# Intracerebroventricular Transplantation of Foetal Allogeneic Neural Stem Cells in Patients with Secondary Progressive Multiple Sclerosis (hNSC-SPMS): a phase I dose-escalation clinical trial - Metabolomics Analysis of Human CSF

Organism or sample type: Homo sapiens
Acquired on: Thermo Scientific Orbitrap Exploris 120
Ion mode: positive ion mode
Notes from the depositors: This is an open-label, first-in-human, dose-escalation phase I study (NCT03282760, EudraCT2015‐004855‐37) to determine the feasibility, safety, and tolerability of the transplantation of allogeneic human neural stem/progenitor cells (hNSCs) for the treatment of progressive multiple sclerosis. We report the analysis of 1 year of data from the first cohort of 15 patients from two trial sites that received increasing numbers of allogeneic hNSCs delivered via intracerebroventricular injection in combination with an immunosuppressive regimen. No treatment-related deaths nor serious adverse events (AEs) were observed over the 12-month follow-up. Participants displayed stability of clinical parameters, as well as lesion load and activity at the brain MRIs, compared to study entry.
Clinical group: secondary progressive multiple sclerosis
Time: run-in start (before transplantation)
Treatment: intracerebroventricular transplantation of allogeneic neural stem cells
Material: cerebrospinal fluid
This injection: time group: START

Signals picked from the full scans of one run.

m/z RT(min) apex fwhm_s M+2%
99.5313 1.83 1.1e5 3 -
197.1285 1.84 7.3e5 1 -
115.9643 1.84 3.4e5 9 -
90.0071 1.84 2.1e5 11 -
446.1196 1.84 2.0e5 81 -
117.9597 1.84 1.5e5 7 -
90.0054 1.84 1.1e5 14 -
215.1254 1.84 4.3e5 1 -
192.9762 1.84 3.1e5 5 -
829.9476 1.84 2.5e5 1 -
297.2425 1.84 1.9e5 82 -
189.1485 1.84 1.4e5 2 -
211.1304 1.84 3.6e5 1 -
171.1379 1.84 2.6e5 2 -
170.1175 1.85 3.7e5 1 -
194.9750 1.85 1.9e5 17 -
101.0600 1.85 1.1e5 2 -
272.2301 1.85 9.8e4 9 -
175.0900 1.85 6.8e4 15 -
385.2198 1.85 4.7e5 1 -
363.2379 1.85 4.2e5 1 -
256.2635 1.85 1.7e5 14 -
405.2385 1.85 1.7e5 85 -
283.1877 1.85 1.2e5 2 -
255.1565 1.85 1.1e5 2 -
154.9669 1.85 6.7e4 7 -
213.1418 1.86 6.5e5 2 -
190.9793 1.86 4.7e5 35 -
111.5193 1.86 3.2e5 10 -
160.0788 1.86 1.8e5 1 -
330.1629 1.86 1.5e5 81 -
102.0916 1.86 1.3e5 1 -
183.9879 1.86 1.3e5 1 -
167.9633 1.86 1.1e5 5 -
389.1119 1.86 8.8e4 10 -
255.1200 1.86 7.7e4 2 -
345.2271 1.87 1.6e5 1 -
94.5024 1.87 1.5e5 7 -
859.4757 1.87 1.3e5 4 -
281.2475 1.87 1.0e5 15 -
169.0859 1.87 1.0e5 7 -
314.2771 1.87 9.1e4 13 -
141.0911 1.87 8.5e4 6 -
143.0340 1.87 8.2e4 9 -
102.0341 1.87 3.7e5 9 -
170.0964 1.87 2.1e5 18 -
111.9685 1.87 2.0e5 9 -
257.1681 1.87 1.7e5 2 -
73.0648 1.87 1.1e5 1 -
119.0295 1.87 1.0e5 8 -
91.0060 1.87 7.7e4 6 -
121.9580 1.87 6.5e4 6 -
562.3801 1.88 5.4e5 1 -
567.3355 1.88 4.5e5 1 -
111.5220 1.88 3.9e5 11 -
301.1159 1.88 3.2e5 1 -
156.9906 1.88 3.0e5 10 -
862.8524 1.88 1.6e5 3 -
862.7260 1.88 1.6e5 2 -
764.3123 1.88 1.4e5 2 -
766.8697 1.88 1.3e5 2 -
158.9861 1.88 1.3e5 9 -
862.6014 1.88 1.1e5 3 -
110.0602 1.88 9.2e4 2 -
73.5318 1.88 8.3e4 6 -
859.3500 1.88 6.5e4 4 -
209.1150 1.88 6.5e4 4 -
295.1152 1.88 5.4e4 3 -
131.9744 1.88 7.9e5 10 -
329.1596 1.88 7.8e5 85 -
611.3618 1.88 4.5e5 1 -
606.4065 1.88 4.4e5 1 -
211.1441 1.88 3.4e5 2 -
103.5078 1.88 2.1e5 6 -
485.1129 1.88 1.9e5 17 -
766.9804 1.88 1.6e5 2 -
169.1223 1.88 9.9e4 6 -
441.1888 1.88 7.0e4 4 -
157.9885 1.88 6.7e4 8 -
318.8867 1.88 6.6e4 7 -
239.2370 1.88 6.2e4 12 -
369.3515 1.88 5.7e4 2 -
153.0910 1.88 5.5e4 7 -
112.5198 1.89 1.6e5 5 -
865.7270 1.89 1.4e5 2 -
167.9985 1.89 1.2e5 10 -
178.9907 1.89 1.0e5 7 -
959.3297 1.89 9.5e4 2 -
213.0758 1.89 7.6e4 15 -
411.0940 1.89 5.6e4 4 -
194.1151 1.89 3.0e5 2 -
94.0452 1.89 2.3e5 11 -
93.5039 1.89 2.2e5 8 -
172.1332 1.89 1.8e5 2 -
104.5072 1.89 1.2e5 7 -
764.2014 1.89 1.2e5 4 -
172.0055 1.89 1.0e5 9 -
95.5018 1.89 9.3e4 6 -
859.7255 1.89 9.3e4 2 -
282.2792 1.89 8.8e4 3 -
185.0808 1.89 7.2e4 10 -
181.0719 1.89 7.1e4 11 -
142.9612 1.89 6.2e4 2 -
188.0004 1.89 5.9e4 7 -
98.0137 1.89 4.7e5 18 -
115.0157 1.89 1.7e5 5 -
859.6002 1.89 1.2e5 3 -
767.0920 1.89 1.1e5 4 -
234.1320 1.89 9.3e4 6 -
769.5354 1.89 9.1e4 2 -
184.4854 1.89 9.0e4 8 -
837.9645 1.89 8.2e4 2 -
865.6019 1.89 7.4e4 3 -
582.2077 1.89 6.6e4 2 -
157.0859 1.89 6.4e4 4 -
157.0132 1.89 5.9e4 6 -
159.1128 1.89 5.1e4 2 -
102.5094 1.90 3.2e5 7 -
594.1584 1.90 1.0e5 13 -
859.8528 1.90 1.0e5 2 -
265.1046 1.90 9.6e4 4 -
117.5302 1.90 8.1e4 3 -
486.1131 1.90 8.1e4 4 -
303.0584 1.90 7.6e4 4 -
311.1468 1.90 5.4e4 2 -
100.0396 1.90 5.2e4 4 -
282.9105 1.90 5.0e4 2 -
273.1672 1.90 3.9e5 1 -
576.3957 1.90 2.8e5 1 -
195.9934 1.90 2.1e5 12 -
376.7538 1.90 1.5e5 1 -
537.3249 1.90 1.4e5 1 -
281.1721 1.90 1.1e5 3 -
171.9847 1.90 1.1e5 7 -
237.2213 1.90 7.0e4 10 -
116.5243 1.90 6.8e4 10 -
217.1798 1.90 6.1e4 3 -
300.2615 1.90 5.5e4 6 -
175.9805 1.90 5.1e4 2 -
251.2006 1.90 5.1e4 17 -
620.4220 1.91 3.4e5 1 -
387.7447 1.91 3.2e5 1 -
625.3775 1.91 3.0e5 1 -
581.3512 1.91 2.9e5 1 -
669.4039 1.91 2.9e5 1 -
664.4485 1.91 2.8e5 1 -
409.7578 1.91 2.5e5 1 -
431.7710 1.91 2.5e5 1 -
368.2094 1.91 2.4e5 1 -
708.4748 1.91 1.9e5 1 -
407.2801 1.91 1.6e5 1 -
90.0551 1.91 6.8e4 12 -
173.9816 1.91 6.6e4 5 -
212.0473 1.91 4.9e5 1 -
89.0084 1.91 2.4e5 15 -
137.1325 1.91 2.2e5 1 -
267.0427 1.91 1.3e5 3 -
521.1356 1.91 9.4e4 15 -
132.0656 1.91 6.2e4 5 -
153.1274 1.91 5.4e4 2 -
110.5188 1.92 3.3e5 12 -
441.2461 1.92 2.9e5 2 -
175.0342 1.92 2.7e5 1 -
445.2777 1.92 1.2e5 1 -
667.1770 1.92 1.1e5 85 -
109.5243 1.92 1.1e5 11 -
114.9672 1.92 1.0e5 8 -
285.2051 1.92 8.5e4 5 -
213.1122 1.92 6.9e4 1 -
225.0605 1.92 6.3e4 11 -
313.1625 1.92 6.2e4 3 -
360.3190 1.92 4.7e4 2 -
325.1625 1.92 4.6e4 1 -
519.1391 1.92 3.0e5 89 -
152.9949 1.92 2.0e5 12 -
213.1485 1.92 5.6e4 4 -
293.1359 1.92 5.2e4 1 -
153.9968 1.93 3.2e5 1 -
269.1359 1.93 2.9e5 1 -
314.2327 1.93 2.7e5 1 -
555.1764 1.93 1.5e5 16 -
291.1956 1.93 1.2e5 2 -
327.2167 1.93 1.1e5 2 -
119.5231 1.93 1.1e5 7 -
362.2256 1.93 8.0e4 11 -
243.1955 1.93 6.8e4 4 -
340.2847 1.93 6.4e4 10 -
128.1071 1.93 6.1e4 4 -
309.2060 1.93 6.1e4 1 -
337.1625 1.93 5.8e4 8 -
339.1415 1.93 4.9e4 2 -
628.1952 1.93 4.8e5 13 31
153.0546 1.93 3.0e5 1 -
438.7787 1.93 2.4e5 1 -
119.0138 1.93 2.3e5 16 -
367.2092 1.93 2.2e5 2 -
436.3009 1.93 1.6e5 1 -
132.5313 1.93 1.4e5 12 -
556.1731 1.93 9.9e4 6 -
145.1223 1.93 8.2e4 4 -
224.9885 1.93 6.4e4 10 -
227.1279 1.93 5.8e4 5 -
223.0942 1.93 5.3e4 2 -
277.1048 1.93 5.2e4 2 -
253.1409 1.93 5.0e4 2 -
345.2272 1.93 3.3e5 1 -
267.1566 1.93 2.9e5 2 -
394.7525 1.93 2.5e5 1 -
127.1119 1.93 1.7e5 3 -
225.0430 1.93 1.2e5 3 -
227.1642 1.93 9.4e4 2 -
353.1575 1.93 6.9e4 4 -
130.0863 1.93 5.5e4 6 -
172.9563 1.94 5.0e5 10 -
199.1693 1.94 2.1e5 2 -
683.4193 1.94 1.8e5 1 -
283.0304 1.94 1.7e5 2 -
639.3931 1.94 1.6e5 1 -
239.1616 1.94 1.6e5 2 -
635.1477 1.94 1.5e5 14 -
138.9954 1.94 1.3e5 1 -
200.0005 1.94 1.2e5 2 -
114.9644 1.94 1.0e5 8 -
209.9461 1.94 8.4e4 2 -
328.9155 1.94 8.0e4 4 -
142.9607 1.94 7.3e4 2 -
147.9774 1.94 6.4e4 13 -
354.9321 1.94 6.2e4 11 -
140.9958 1.94 5.4e4 4 -
165.0910 1.94 5.0e4 3 -
177.0398 1.94 6.8e5 1 -
168.0550 1.94 6.7e5 1 -
150.0445 1.94 5.5e5 1 -
223.9884 1.94 4.4e5 21 -
169.0347 1.94 4.1e5 1 -
180.9898 1.94 3.8e5 2 -
191.0710 1.94 3.2e5 1 -
302.0200 1.94 3.0e5 1 -
186.9810 1.94 2.3e5 2 -
192.0506 1.94 2.2e5 1 -
139.9633 1.94 2.1e5 1 -
139.9880 1.94 2.0e5 12 -
634.1510 1.94 2.0e5 14 -
151.0241 1.94 1.9e5 1 -
181.9882 1.94 1.7e5 1 -
287.8889 1.94 1.5e5 2 -
207.0175 1.94 1.5e5 13 -
200.9957 1.94 9.7e4 6 -
195.0873 1.94 8.5e4 3 -
341.0335 1.94 7.8e4 1 -
140.9618 1.94 7.5e4 4 -
294.8655 1.94 6.7e4 8 -
295.1893 1.94 6.6e4 3 -
649.1249 1.94 5.6e4 4 -
239.1279 1.94 4.7e4 5 -
109.5218 1.95 5.0e5 12 -
131.5336 1.95 3.6e5 13 -
361.2222 1.95 3.4e5 83 -
166.1120 1.95 3.4e5 1 -
113.0169 1.95 2.8e5 11 -
279.1202 1.95 2.1e5 2 -
207.0867 1.95 1.6e5 1 -
273.0969 1.95 1.3e5 84 -
269.1386 1.95 1.2e5 6 -
116.0152 1.95 1.1e5 8 -
707.1696 1.95 1.0e5 15 -
259.1541 1.95 8.4e4 9 -
708.1701 1.95 8.4e4 7 -
185.9833 1.95 7.4e4 2 -
196.0168 1.95 5.9e4 11 -
256.2351 1.95 4.9e4 2 -
151.1118 1.95 4.8e4 2 -
130.5334 1.95 4.3e5 14 -
371.2405 1.95 2.0e5 2 -
331.2093 1.95 1.8e5 1 -
171.1014 1.95 8.0e4 4 -
293.1361 1.95 6.3e4 3 -
281.1360 1.95 6.3e4 5 -
91.0544 1.95 5.7e4 1 -
270.9777 1.95 4.7e4 2 -
110.5205 1.96 4.4e5 12 -
554.1762 1.96 2.9e5 17 -
467.7998 1.96 1.7e5 1 -
112.5198 1.96 1.4e5 2 -
511.8264 1.96 1.2e5 1 -
313.2374 1.96 1.1e5 2 -
331.2480 1.96 9.2e4 2 -
537.1499 1.96 7.9e4 10 -
520.3402 1.96 7.4e4 1 -
209.0130 1.96 6.7e4 9 -
207.0991 1.96 5.8e4 3 -
123.9645 1.96 5.0e5 18 -
107.0705 1.96 2.1e5 2 -
445.7867 1.96 2.0e5 1 -
109.1014 1.96 1.5e5 1 -
251.1252 1.96 9.2e4 2 -
199.1805 1.96 8.9e4 24 -
437.2734 1.96 8.3e4 1 -
89.0598 1.96 7.5e4 2 -
202.0160 1.96 7.4e4 1 -
197.1169 1.96 5.9e4 2 -
101.0963 1.96 5.6e4 3 -
177.1274 1.97 6.0e5 1 -
367.2092 1.97 3.6e5 1 -
212.1645 1.97 2.8e5 1 -
423.7735 1.97 2.4e5 1 -
230.1750 1.97 1.7e5 1 -
257.1365 1.97 1.2e5 2 -
420.2899 1.97 1.1e5 8 -
267.1202 1.97 7.6e4 4 -
163.9905 1.97 6.9e4 11 -
192.1747 1.97 6.5e4 4 -
215.1279 1.97 6.1e4 1 -
237.1098 1.97 5.9e4 1 -
419.7661 1.97 5.8e4 10 -
441.1888 1.97 4.8e4 2 -
207.1591 1.97 2.6e5 1 -
327.2166 1.97 2.3e5 1 -
283.1513 1.97 1.0e5 1 -
270.2145 1.97 5.1e4 4 -
251.1616 1.98 3.0e5 1 -
349.2586 1.98 2.0e5 2 -
520.1391 1.98 1.4e5 88 -
211.1693 1.98 7.9e4 2 -
223.1303 1.98 7.0e4 2 -
243.1591 1.98 5.2e4 2 -
117.5302 1.98 5.1e4 2 -
115.0731 1.98 7.2e5 1 -
73.0468 1.98 3.1e5 1 -
91.0576 1.98 2.6e5 1 -
702.2141 1.98 1.3e5 12 -
447.1166 1.98 1.3e5 11 -
131.0887 1.98 1.2e5 1 -
249.1098 1.98 7.2e4 3 -
111.0806 1.98 6.9e4 2 -
381.1885 1.98 5.2e4 2 -
233.0784 1.98 3.4e5 1 -
179.0637 1.98 1.4e5 1 -
518.8339 1.98 1.1e5 1 -
153.1274 1.98 8.3e4 2 -
153.9933 1.98 7.7e4 10 -
307.1516 1.98 7.1e4 5 -
268.0630 1.98 6.9e4 1 -
631.1927 1.98 6.2e4 12 -
413.7796 1.98 5.4e4 7 -
303.0584 1.98 4.7e4 4 -
183.0781 1.99 4.2e5 1 -
139.0754 1.99 1.9e5 1 -
129.1275 1.99 9.7e4 1 -
499.2988 1.99 6.1e4 1 -
420.7637 1.99 6.0e5 15 -
426.2181 1.99 4.2e5 21 -
147.9837 1.99 3.7e5 18 -
103.9555 1.99 3.6e5 18 -
230.2479 1.99 3.3e5 1 -
452.7944 1.99 1.6e5 2 -
474.8078 1.99 1.5e5 1 -
183.1380 1.99 5.9e4 10 -
305.1359 1.99 5.8e4 2 -
213.1849 1.99 5.7e4 2 -
131.0351 1.99 4.8e4 7 -
413.2665 2.00 2.8e5 7 -
99.0807 2.00 1.2e5 1 -
295.1515 2.00 9.9e4 3 -
309.2038 2.00 8.5e4 4 -
406.2743 2.00 8.1e4 9 -
323.1466 2.00 7.8e4 4 -
171.1016 2.00 7.8e4 3 -
325.1623 2.00 7.1e4 6 -
165.9910 2.00 5.3e4 8 -
161.0961 2.00 3.7e5 1 -
222.1464 2.00 1.7e5 1 -
433.2978 2.00 1.7e5 10 -
200.1645 2.00 1.1e5 1 -
389.2512 2.00 9.6e4 1 -
288.2533 2.00 7.9e4 1 -
179.1066 2.00 6.2e4 3 -
230.1056 2.01 2.1e5 2 -
369.2636 2.01 1.8e5 2 -
250.6189 2.01 1.6e5 2 -
205.0171 2.01 1.5e5 12 -
272.2585 2.01 1.3e5 1 -
241.1798 2.01 5.4e4 3 -
351.1781 2.01 4.5e4 5 -
151.1230 2.01 4.7e5 1 -
408.2575 2.01 3.4e5 11 -
544.3462 2.01 1.8e5 2 -
130.5218 2.01 1.8e5 14 -
433.7715 2.01 1.3e5 5 -
539.1453 2.01 1.2e5 7 -
365.1935 2.01 8.9e4 13 -
406.7581 2.01 6.2e4 6 -
704.2119 2.01 5.6e4 9 -
360.3191 2.01 4.9e4 5 -
145.9855 2.02 6.9e5 18 -
186.1308 2.02 3.7e5 9 -
421.2654 2.02 3.2e5 12 -
422.3114 2.02 2.1e5 1 -
543.1004 2.02 1.1e5 5 -
114.0664 2.02 1.1e5 21 -
